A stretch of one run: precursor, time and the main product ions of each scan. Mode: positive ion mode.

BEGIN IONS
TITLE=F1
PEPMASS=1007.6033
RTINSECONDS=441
967.1112 12
898.5125 11
894.8160 10
784.4290 10
755.2538 11
698.6096 11
648.6306 10
637.0940 12
630.5532 10
600.2531 12
572.4763 14
530.1279 11
529.2953 11
527.3598 11
527.2896 38
526.3564 20
526.2887 100
525.9688 10
517.8605 10
506.3226 11
505.3071 23
504.3042 34
484.5200 10
482.3245 20
465.2487 13
462.3377 10
437.2642 10
412.2113 11
326.8473 10
326.2223 10
279.2275 13
250.1043 12
206.0724 10
184.0695 16
167.9811 12
89.1127 15
END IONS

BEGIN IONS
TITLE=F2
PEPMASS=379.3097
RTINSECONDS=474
379.3116 100
377.2950 8
367.1124 5
343.2224 9
339.2163 6
336.1881 5
333.3258 9
321.2289 6
316.7945 9
313.2029 5
308.1995 5
293.2026 8
272.1443 8
264.2663 8
237.1360 10
232.0727 8
230.1447 8
222.7474 9
209.1137 6
204.0823 6
199.0588 10
196.0998 10
184.0722 10
183.0841 9
182.0814 29
181.0723 6
175.0407 10
110.1014 11
107.0442 11
93.0739 12
END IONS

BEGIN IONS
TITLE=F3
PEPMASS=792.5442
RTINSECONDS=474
789.6122 7
788.6060 10
746.5374 6
737.5090 5
736.5600 5
735.4584 6
655.4669 5
642.6292 5
633.5049 8
617.4991 5
616.3937 5
605.5530 18
603.5439 6
600.5249 5
563.9087 5
534.4287 9
533.4113 7
496.3344 5
491.3735 5
412.1179 5
335.7654 6
324.1391 5
274.0891 5
214.1425 5
203.1405 5
198.9662 6
195.0018 6
186.0954 5
185.0744 24
184.0720 100
173.0189 5
146.9832 5
118.9951 7
113.1319 5
98.9825 5
93.0662 5
END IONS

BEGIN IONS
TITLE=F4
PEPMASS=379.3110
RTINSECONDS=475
379.3098 100
361.1232 2
340.1910 4
338.2762 5
316.8689 5
314.9575 5
310.1009 4
307.2128 7
295.1700 3
280.1215 5
276.9400 5
265.1670 4
264.2632 3
254.1346 3
237.1391 6
231.1077 2
228.0536 3
212.0474 3
201.1312 2
196.0983 4
195.0930 9
194.9935 4
184.0726 8
183.0840 8
182.0808 11
169.0751 5
158.9993 4
157.1001 5
151.0282 3
143.0883 5
135.0046 3
125.0064 3
121.0641 3
106.0368 4
72.0215 3
56.9956 4
END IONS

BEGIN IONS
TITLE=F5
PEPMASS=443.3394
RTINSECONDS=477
441.3260 22
441.2968 37
441.2299 29
385.1615 37
371.1839 40
353.2155 44
345.1551 20
331.0580 43
324.2503 33
321.2006 34
311.2432 36
310.2831 27
301.1665 57
265.0523 27
264.2600 37
258.9743 51
256.0078 44
242.2014 31
213.9739 32
210.0462 31
198.0477 33
196.9443 39
189.0712 42
188.0776 44
184.0795 100
181.0537 42
174.1530 43
156.1026 27
147.0074 42
131.0316 50
130.0663 43
110.0765 49
95.0818 45
END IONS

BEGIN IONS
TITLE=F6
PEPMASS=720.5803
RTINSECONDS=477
702.5181 12
701.5016 10
621.4908 15
579.5319 16
578.5251 26
577.5228 59
549.4778 11
523.4754 12
483.8810 12
465.2569 11
425.2105 11
371.7088 12
369.3288 10
353.2752 13
315.2892 12
313.2735 12
308.2922 13
290.1339 10
281.2605 11
252.1391 11
233.0398 12
202.0655 13
193.0968 13
186.0819 13
185.0812 16
184.0729 100
166.0568 10
138.0508 12
137.1356 11
126.0242 11
125.1287 11
124.9976 13
123.1134 12
104.1072 15
98.9855 12
85.0980 11
END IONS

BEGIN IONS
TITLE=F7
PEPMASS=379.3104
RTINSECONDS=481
379.3094 100
377.2131 3
369.2637 8
366.2674 7
359.3574 6
349.1957 7
344.7930 6
337.1765 6
327.2710 4
311.1904 9
310.3004 8
306.0222 6
295.1631 10
265.2752 9
264.2631 8
261.1476 7
254.1282 7
238.1503 7
237.0319 4
214.0988 8
196.0917 9
195.0972 8
184.0712 9
183.0905 8
182.0871 17
176.0679 6
135.1201 7
132.1031 8
117.9025 3
84.0395 8
END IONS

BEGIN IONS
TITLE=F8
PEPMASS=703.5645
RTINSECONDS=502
688.4319 10
645.4693 10
643.3852 15
607.5746 9
605.5526 16
604.5406 9
563.5355 11
562.9366 9
551.5810 12
551.4456 11
545.3800 11
526.2758 9
526.1846 10
512.2927 13
493.3495 9
424.3335 10
397.7303 11
389.2253 9
378.3412 10
366.1520 13
339.2991 15
267.2690 9
242.1549 12
218.9837 10
210.0432 13
185.0795 22
184.0725 100
183.9107 9
174.1031 11
155.1750 12
151.0134 13
149.0946 12
140.0561 10
124.9964 11
117.0536 10
95.0830 11
END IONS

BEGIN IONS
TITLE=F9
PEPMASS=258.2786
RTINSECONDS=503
256.2590 9
214.1280 22
213.1024 14
212.1285 10
206.0807 5
200.1148 6
191.1048 9
191.0663 9
188.0718 12
184.1049 5
176.0706 14
175.0640 100
172.0815 9
166.0747 9
156.0851 6
153.9369 8
148.0687 10
147.0708 12
130.0662 7
124.0791 12
116.0472 10
115.1410 12
105.0464 13
56.9492 9
56.0867 7
END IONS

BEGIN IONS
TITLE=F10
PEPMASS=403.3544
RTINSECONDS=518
401.1993 33
386.3479 26
385.3506 31
368.3404 41
361.3125 32
337.1761 39
327.3038 30
324.2863 32
323.2133 33
317.2267 30
283.2913 37
274.2245 34
270.2297 30
265.1788 37
264.2708 89
259.2049 32
243.0314 38
241.2003 26
227.1782 31
189.1179 33
187.1493 44
184.0719 100
182.0839 37
171.1390 29
162.9947 32
159.1158 46
148.0767 87
145.0970 32
131.0817 36
125.0068 32
118.0637 35
108.8723 34
105.0363 40
95.0812 30
85.0247 36
83.0802 35
END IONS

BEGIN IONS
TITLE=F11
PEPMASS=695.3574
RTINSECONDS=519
693.4645 12
691.4662 10
660.3315 10
659.2809 100
640.2585 11
638.3046 12
637.4199 11
637.3027 31
631.5765 14
582.2424 25
581.2399 44
577.5239 10
557.4514 10
555.4070 11
553.5056 13
552.5343 17
551.5396 10
541.9692 10
525.1772 12
513.3556 10
433.2289 10
367.2575 11
353.2567 12
342.2953 11
324.3614 10
321.0262 10
312.1593 11
256.1860 12
255.0133 12
240.0470 11
184.0744 26
169.1011 12
148.1303 11
138.0536 24
117.0602 12
95.0869 14
END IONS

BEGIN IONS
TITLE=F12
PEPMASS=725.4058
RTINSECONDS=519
686.4387 13
685.4445 19
683.4763 12
667.4994 11
659.2841 25
625.5164 11
589.9434 11
581.2338 20
562.5647 11
540.1382 11
538.5076 12
537.4960 11
506.3446 11
453.3417 11
406.7607 11
402.1075 13
401.2111 12
391.3227 12
346.2270 12
337.2744 15
301.1011 12
281.2406 11
274.0927 12
264.2686 21
240.2780 17
204.0910 11
185.0730 23
184.1022 11
184.0718 100
177.0612 12
162.0595 10
135.1133 11
121.0992 10
109.0994 17
89.1060 13
85.0265 13
END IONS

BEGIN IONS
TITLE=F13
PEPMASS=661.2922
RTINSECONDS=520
661.2896 30
659.5393 6
659.4372 5
659.3817 6
659.2872 100
608.4131 6
598.6362 7
585.2543 6
584.2448 6
583.3659 7
553.3470 5
551.3895 4
543.1493 5
523.8707 6
521.4679 5
520.5728 5
505.2800 5
495.2758 9
488.7244 5
444.8613 5
439.1967 9
436.2290 7
409.3341 7
339.2932 6
330.0060 7
266.1503 6
264.2663 6
261.1796 5
242.8482 5
226.8960 6
204.0851 7
203.1773 9
184.9798 8
184.0711 9
126.0531 4
95.0849 6
END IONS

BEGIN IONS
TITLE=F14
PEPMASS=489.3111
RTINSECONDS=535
489.3131 100
487.3190 14
475.5306 6
452.2250 10
444.1284 8
443.3537 10
385.1733 13
370.3305 10
369.3480 8
361.0857 9
329.2737 8
325.3430 12
325.0526 12
318.1690 13
311.2503 9
288.1768 12
288.0182 11
275.1534 9
246.2274 7
220.0796 10
202.0542 10
201.0580 10
187.0078 5
181.1180 13
121.0641 12
102.0728 13
END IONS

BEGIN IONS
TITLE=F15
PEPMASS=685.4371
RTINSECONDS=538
685.4396 100
682.6299 10
627.5568 12
609.3899 15
547.4672 13
524.3859 10
496.2723 14
490.3350 13
475.3876 15
452.2042 11
394.3132 10
374.9970 15
355.2661 12
326.2294 10
299.1040 13
277.1157 10
264.2700 12
263.0370 10
257.1511 11
250.1672 10
239.0567 13
235.2026 15
215.1125 10
210.1502 19
204.0883 13
203.0984 10
185.0747 11
184.0741 99
175.0962 12
135.1203 13
125.0043 10
117.0882 14
95.0812 14
93.0683 11
86.0968 12
83.0820 11
END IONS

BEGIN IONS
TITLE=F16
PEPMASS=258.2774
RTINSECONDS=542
256.1222 13
218.1551 11
216.1193 6
202.1219 11
202.0877 12
197.0753 9
189.0717 13
188.0708 26
187.1083 15
186.0602 13
184.0981 7
179.8040 5
177.1166 6
176.1180 11
176.0703 11
175.0625 100
174.1044 9
170.0587 7
162.0720 10
158.0607 10
157.0776 9
147.0682 48
146.0568 14
144.0840 12
110.0702 7
103.0733 11
103.0531 14
93.0586 13
END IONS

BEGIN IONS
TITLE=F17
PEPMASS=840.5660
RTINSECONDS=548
840.5601 15
838.6507 12
838.5587 11
837.6880 10
814.5700 9
782.4806 8
781.6301 8
781.2133 8
779.4709 10
754.5593 8
721.4823 10
698.4353 7
659.5702 8
655.4857 16
580.5369 13
579.5278 12
578.5112 9
540.1841 7
527.3528 8
513.1750 8
511.2720 10
437.7290 10
406.2634 8
381.3554 8
321.3181 9
305.9771 20
261.1058 7
244.1729 8
201.0974 7
189.1395 7
184.0725 100
180.9012 8
146.9830 9
117.0623 8
104.1031 8
100.0782 13
END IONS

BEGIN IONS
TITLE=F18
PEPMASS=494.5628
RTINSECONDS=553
494.5665 100
492.4710 7
479.4305 7
478.5385 6
468.0174 6
461.3499 6
449.4092 7
438.2531 6
404.8059 6
397.3655 5
363.1694 8
353.0880 6
340.1289 5
333.1695 6
321.6528 4
316.0729 6
310.3212 8
307.8504 5
285.0097 5
284.3389 6
282.0876 5
275.9515 8
270.3141 6
265.1523 5
250.0912 7
242.2847 15
242.2445 7
223.0055 7
184.2208 5
184.0697 7
162.0517 9
152.1122 11
132.0962 6
123.0427 5
119.0601 7
105.0674 9
END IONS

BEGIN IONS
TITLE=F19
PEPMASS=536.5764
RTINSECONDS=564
536.5748 100
522.5235 10
495.3919 7
492.5423 7
377.1747 8
362.3635 8
310.3111 7
300.2772 7
299.2981 7
296.2860 8
285.3022 7
284.2882 13
283.3079 7
282.2869 7
280.2247 8
278.2815 9
270.3145 7
266.2826 13
264.2672 20
256.2624 9
254.2837 8
252.2636 8
251.2529 9
241.2403 9
232.1516 12
215.1795 10
177.0533 8
174.9935 9
167.8806 10
149.0948 9
135.0023 8
125.1087 9
98.9796 7
97.0920 9
87.8616 9
74.8820 8
END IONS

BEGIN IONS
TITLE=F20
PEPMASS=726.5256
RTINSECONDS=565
686.4377 12
685.4374 13
684.4484 11
683.4955 9
669.5066 9
667.4200 9
589.5668 10
589.5330 18
589.4907 9
587.5173 15
585.3847 9
552.4922 9
543.4819 9
542.4089 9
537.4943 23
463.3424 11
392.2908 17
389.2609 10
337.2726 18
335.2523 16
278.1389 11
272.2397 9
249.1557 10
239.2470 10
200.1036 9
186.0771 12
185.0782 9
184.0721 100
176.0726 13
173.0242 10
169.0312 11
161.1321 11
139.1168 10
111.0799 9
97.0646 11
93.0720 14
END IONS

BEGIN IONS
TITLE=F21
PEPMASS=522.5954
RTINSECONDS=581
522.5950 100
519.4623 6
519.2495 5
514.4772 5
505.4991 5
504.4940 8
479.3220 6
464.5023 6
460.1938 7
447.3007 7
423.0651 6
406.9126 5
403.2479 6
400.0012 5
377.2980 7
367.3410 8
349.2514 6
337.0634 7
327.1955 5
321.2275 6
304.2028 5
298.3442 6
294.2894 6
294.2349 5
281.1870 5
270.3157 6
269.2770 5
247.1545 6
226.2560 7
209.1252 5
185.1475 9
182.0875 6
181.1526 6
133.0920 8
103.0753 8
85.0980 7
END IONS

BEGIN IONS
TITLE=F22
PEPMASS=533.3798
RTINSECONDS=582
533.3798 100
531.5056 15
531.4460 11
531.3544 11
530.4384 15
493.4511 11
489.4454 12
479.2045 11
451.7977 11
418.2339 14
376.2755 18
367.2724 12
353.2078 12
336.3667 12
331.1880 15
325.0667 13
305.1500 12
282.2868 16
278.1552 11
267.1664 13
264.2731 14
262.1797 14
256.2621 12
252.2652 14
238.0245 12
210.1009 16
170.9646 15
167.1754 13
166.0849 11
154.0799 19
153.0502 13
149.0243 11
135.1202 16
133.0897 14
124.1189 15
100.0801 13
END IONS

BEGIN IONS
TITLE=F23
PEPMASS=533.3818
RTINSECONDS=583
533.3804 100
531.3906 12
531.3682 11
530.5159 12
527.5630 12
497.5977 11
495.2909 14
494.5340 13
493.4250 11
465.1369 11
453.3797 11
434.3300 11
424.7270 14
391.2440 12
376.2912 11
305.2545 14
284.3259 11
284.2962 12
282.3184 15
282.2782 27
275.2061 12
265.2660 16
264.2633 32
256.2624 26
251.1206 18
243.1057 12
221.1113 25
205.1914 10
198.8599 13
195.0947 12
180.0361 14
171.1415 14
170.0355 11
135.0786 13
133.0692 20
103.0411 12
END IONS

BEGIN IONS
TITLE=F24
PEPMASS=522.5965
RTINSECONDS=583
522.5958 100
520.5729 7
520.3738 5
504.5078 5
492.5555 6
482.3300 4
474.5125 6
457.4308 6
449.3719 4
436.3789 5
429.2824 6
425.4114 7
424.3134 6
423.2985 6
381.3259 5
377.2790 5
363.1927 5
350.3447 7
340.2902 5
330.3062 5
327.1921 5
316.3915 5
301.1838 5
299.3032 5
283.3079 5
270.3179 7
267.2413 6
264.2633 5
256.2624 4
242.0716 6
240.2657 7
219.1134 5
209.1139 8
192.9394 6
184.0727 11
141.1641 7
END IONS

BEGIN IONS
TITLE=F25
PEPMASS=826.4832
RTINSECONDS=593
826.4946 7
824.5627 6
823.7185 6
822.6313 5
815.7336 6
809.5683 6
769.5950 5
767.5479 6
764.4998 8
763.5081 5
726.5505 5
725.5475 7
707.5408 9
695.4233 5
648.4745 16
630.6255 6
625.5112 6
597.2562 6
518.3125 5
517.3535 6
513.1617 6
381.1964 6
321.3075 6
309.0447 6
306.9839 30
305.9797 75
293.2130 5
288.9770 8
246.9015 5
206.0494 5
201.1143 5
184.0726 100
166.1029 5
164.0052 7
104.1046 9
86.0911 6
END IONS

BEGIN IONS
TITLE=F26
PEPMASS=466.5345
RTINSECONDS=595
466.5351 100
464.5069 6
464.4393 5
437.2431 5
412.2797 5
409.2018 5
394.3587 9
385.3103 6
372.7098 7
356.9238 6
351.8905 7
351.2010 4
329.0537 7
298.2106 6
276.0840 7
272.2527 9
264.2663 9
260.1080 7
249.2372 6
248.8545 7
240.1979 6
231.2529 8
219.7701 8
215.2611 6
184.0754 8
181.1206 5
177.1167 8
163.0809 9
145.0520 7
139.1191 6
138.0240 8
131.0723 7
125.0776 6
111.0610 5
92.8574 10
89.0564 9
END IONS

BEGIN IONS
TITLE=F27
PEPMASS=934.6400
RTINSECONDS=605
856.4954 13
807.4990 14
777.8897 15
753.1847 13
751.4264 14
750.4315 36
749.4177 54
731.4070 25
726.6100 15
725.5615 14
694.3655 18
693.3609 53
675.3513 28
666.4826 21
640.4258 13
638.3040 20
637.3753 13
637.3029 53
632.9763 18
620.3383 17
620.2916 12
619.2875 16
583.3658 26
582.2404 21
581.2391 80
563.2271 36
527.2982 100
521.5129 14
521.3813 14
471.2375 53
415.1774 39
370.9659 15
340.2977 13
267.9894 13
265.2403 12
107.0444 12
END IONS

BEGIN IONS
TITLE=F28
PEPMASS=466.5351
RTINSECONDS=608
466.5356 100
464.4475 5
464.4175 4
464.0620 3
450.2282 4
435.3212 5
409.2505 3
404.2193 4
394.3370 3
391.2758 4
360.3234 3
321.3329 4
297.1340 4
292.0742 4
290.2256 4
282.0916 4
269.1330 5
254.2808 4
250.2553 3
244.2851 4
243.2847 6
228.1651 4
223.1218 4
215.2555 4
214.2551 4
205.9156 3
197.0143 4
188.1378 4
188.0669 4
185.1262 4
158.0610 4
140.0634 3
109.1048 3
90.9783 4
80.9451 3
55.9009 3
END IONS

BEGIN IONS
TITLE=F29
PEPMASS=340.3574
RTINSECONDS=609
340.3570 100
338.3801 6
338.3459 8
322.1099 7
296.2880 8
296.1609 8
293.1655 7
279.1809 7
270.8246 7
268.2986 11
265.2823 6
264.2634 7
257.1510 8
256.1278 13
229.0275 9
225.8587 8
215.1270 10
215.1008 8
201.1003 8
188.0750 9
185.9849 5
179.1730 10
175.0856 13
174.1033 11
172.1677 11
166.0979 9
166.0620 15
158.1459 8
148.0868 10
146.1002 8
140.0892 7
131.0840 8
125.0043 10
88.0760 10
85.0962 12
END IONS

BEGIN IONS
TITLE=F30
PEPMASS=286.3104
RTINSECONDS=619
269.1916 7
240.2289 7
231.8762 10
210.1329 8
202.0826 19
201.1401 10
200.1075 9
200.0728 8
189.0776 11
188.0687 19
187.0922 11
186.0565 25
185.0639 10
176.0671 9
175.0627 100
175.0357 7
174.0479 14
174.0115 10
173.0819 10
172.1078 10
172.0478 9
171.0012 11
163.1039 7
157.0504 9
147.0642 27
146.0593 21
144.0555 9
138.0638 9
135.0417 9
130.0618 17
129.0595 7
125.0888 9
124.0865 13
115.9617 10
105.0302 10
95.9068 10
END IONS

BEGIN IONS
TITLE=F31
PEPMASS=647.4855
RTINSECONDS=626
647.4847 100
645.4723 8
644.5870 7
633.6319 7
599.8251 7
587.5404 9
559.5894 8
537.3642 9
520.3673 11
504.1601 8
420.2371 7
411.7192 8
391.3623 9
391.2362 15
390.2227 7
379.2782 7
358.0818 9
336.2245 8
335.2258 9
318.9711 10
313.2760 9
290.1274 7
284.8661 6
282.2806 11
276.2395 8
271.1095 9
264.2625 15
252.2656 8
217.1524 8
211.0358 6
179.0720 9
153.0948 9
145.9922 8
105.0689 8
101.0691 13
80.9451 7
END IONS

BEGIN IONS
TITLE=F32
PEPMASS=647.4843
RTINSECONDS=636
647.4863 60
645.4677 100
644.4504 8
643.3105 5
615.5193 5
601.5198 6
587.5368 5
568.4644 5
489.5780 6
484.4893 6
463.9504 5
463.7620 5
408.3218 6
391.2461 7
353.3465 5
335.2561 7
333.2043 16
317.2054 5
314.2984 6
313.2764 5
311.0821 5
303.2263 5
293.2473 7
265.0169 5
264.2644 16
257.0873 6
233.0278 5
226.9445 6
216.1371 7
205.8441 5
205.1061 6
184.0688 5
182.0771 5
162.0520 8
153.1267 5
80.9487 6
END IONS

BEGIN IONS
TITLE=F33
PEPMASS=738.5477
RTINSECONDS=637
738.5500 100
709.3154 4
695.2819 4
682.5203 4
674.4996 5
671.4792 5
618.6150 5
600.5056 5
599.5409 8
599.4863 8
597.4652 4
596.3770 5
591.5135 4
575.4934 4
527.3165 4
509.0229 4
434.8563 5
416.9830 7
342.7919 4
341.3177 4
316.7239 6
314.2736 4
313.2771 5
269.2273 4
247.0297 5
243.9339 5
233.0732 4
214.2182 5
184.0741 11
175.1566 4
164.0079 10
139.1097 4
125.0820 5
120.9701 4
115.0813 5
105.0688 5
END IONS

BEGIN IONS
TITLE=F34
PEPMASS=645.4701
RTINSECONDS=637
645.4708 100
643.4714 9
582.3922 10
580.4462 8
507.4007 11
494.4013 12
480.4023 11
420.9542 8
382.8438 9
349.3594 7
337.2242 7
335.2144 12
334.2121 8
332.1874 7
314.2771 8
313.2813 8
294.2101 10
291.0454 8
285.1746 8
282.2740 7
258.9455 8
252.2749 7
249.9784 9
227.1181 9
218.9211 9
202.1220 7
191.0801 8
185.1909 7
177.1220 9
157.1300 10
155.1801 8
135.1017 7
133.0898 7
117.0903 8
111.0820 11
87.9791 8
END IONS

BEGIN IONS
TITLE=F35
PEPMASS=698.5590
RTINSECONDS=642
696.4742 11
695.6180 19
683.5560 12
641.2464 11
595.4085 12
538.4870 15
536.5099 12
535.4790 18
534.9042 11
520.5132 11
519.4894 14
518.4866 12
461.3689 11
445.7816 11
384.3360 11
352.2645 12
350.2080 11
343.7799 12
313.2709 14
282.2781 11
268.8139 12
266.2551 20
265.2797 13
264.2963 16
264.2705 11
253.2742 11
229.1725 17
207.1472 15
198.1210 14
185.0697 11
184.0741 100
181.1185 13
166.0573 11
134.0942 11
124.9757 17
95.0852 12
END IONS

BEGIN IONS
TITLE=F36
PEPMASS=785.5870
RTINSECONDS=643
785.5886 21
782.5951 7
726.5504 6
725.5475 4
714.4822 4
690.6937 6
666.4743 5
616.5164 5
604.6201 4
603.5745 5
599.5013 8
589.6206 4
589.5829 7
588.5665 6
579.6666 5
542.5624 4
529.3572 4
509.3670 5
480.8561 5
480.3942 5
392.8897 4
341.3035 5
339.2976 4
319.2326 7
293.2441 6
264.2702 5
261.1063 5
207.9946 5
201.1175 5
184.0731 100
175.1320 4
154.9129 5
146.9806 5
109.1027 5
86.0931 5
80.8718 5
END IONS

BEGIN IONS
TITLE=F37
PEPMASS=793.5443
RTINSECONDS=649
790.5302 15
789.6379 12
737.5815 12
737.4699 25
735.5261 17
735.4595 18
726.5626 45
726.5557 15
725.5458 49
677.5232 13
667.4886 14
667.4758 13
666.4777 22
653.5474 23
651.5595 13
623.4647 13
613.4756 25
611.4527 13
605.5514 12
542.6635 14
542.5027 15
493.9108 16
466.3466 12
311.0153 13
271.1747 11
267.9795 12
258.2486 14
245.9311 11
242.8422 12
194.9997 12
185.0765 20
184.0726 100
165.0057 16
156.0330 12
140.9327 12
120.9635 13
END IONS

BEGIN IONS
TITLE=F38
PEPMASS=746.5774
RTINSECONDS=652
744.5370 10
743.5779 13
620.5303 9
615.4958 11
607.5560 9
606.5546 12
605.5511 69
604.5323 11
603.5345 19
599.4205 9
530.2698 8
522.7894 8
463.3042 8
463.2443 10
463.2112 11
439.2200 12
415.0858 11
377.1982 9
320.1081 9
319.2693 8
313.2794 10
309.3002 11
242.9354 10
239.2439 9
185.0981 9
185.0801 11
184.0739 100
177.1592 9
167.0472 9
165.1156 8
155.0712 11
121.1036 9
104.9996 9
85.0963 8
70.8823 10
45.9011 11
END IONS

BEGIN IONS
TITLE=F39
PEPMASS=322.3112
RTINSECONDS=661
322.3107 100
320.2857 6
320.2146 5
320.1629 8
319.1590 8
295.1906 8
294.1260 5
279.1543 8
278.1720 6
277.6948 7
277.1121 8
266.8450 7
264.1082 8
262.1155 9
252.1201 11
249.0898 5
240.1609 7
236.1942 7
195.1435 9
184.9827 6
158.0833 5
148.0601 7
138.0894 7
135.9950 4
124.0747 6
110.0572 8
108.0751 6
97.0509 8
77.9209 5
END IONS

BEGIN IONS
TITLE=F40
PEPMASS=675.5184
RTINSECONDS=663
675.5150 100
673.6732 12
673.4906 42
672.7095 10
672.6138 11
672.4943 12
660.6443 10
657.5670 8
620.4419 13
605.4614 11
588.5306 11
533.4473 9
526.3091 12
517.9516 9
515.3536 11
506.3544 11
419.1827 10
409.3473 8
391.2407 11
390.2348 8
379.3365 8
349.3415 17
336.1962 9
334.2091 8
311.2649 8
293.3055 8
292.2885 13
282.2721 10
242.2885 10
241.0833 9
237.9301 14
184.0757 12
158.9646 10
146.9788 15
138.1013 12
89.0603 14
END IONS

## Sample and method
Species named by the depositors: Homo sapiens
Mass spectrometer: maXis
Preparation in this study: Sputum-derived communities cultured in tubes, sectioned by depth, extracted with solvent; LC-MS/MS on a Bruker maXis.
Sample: treatment: tobramycin; material: sputum culture section
Title: 3D WinCF Tubes
Repository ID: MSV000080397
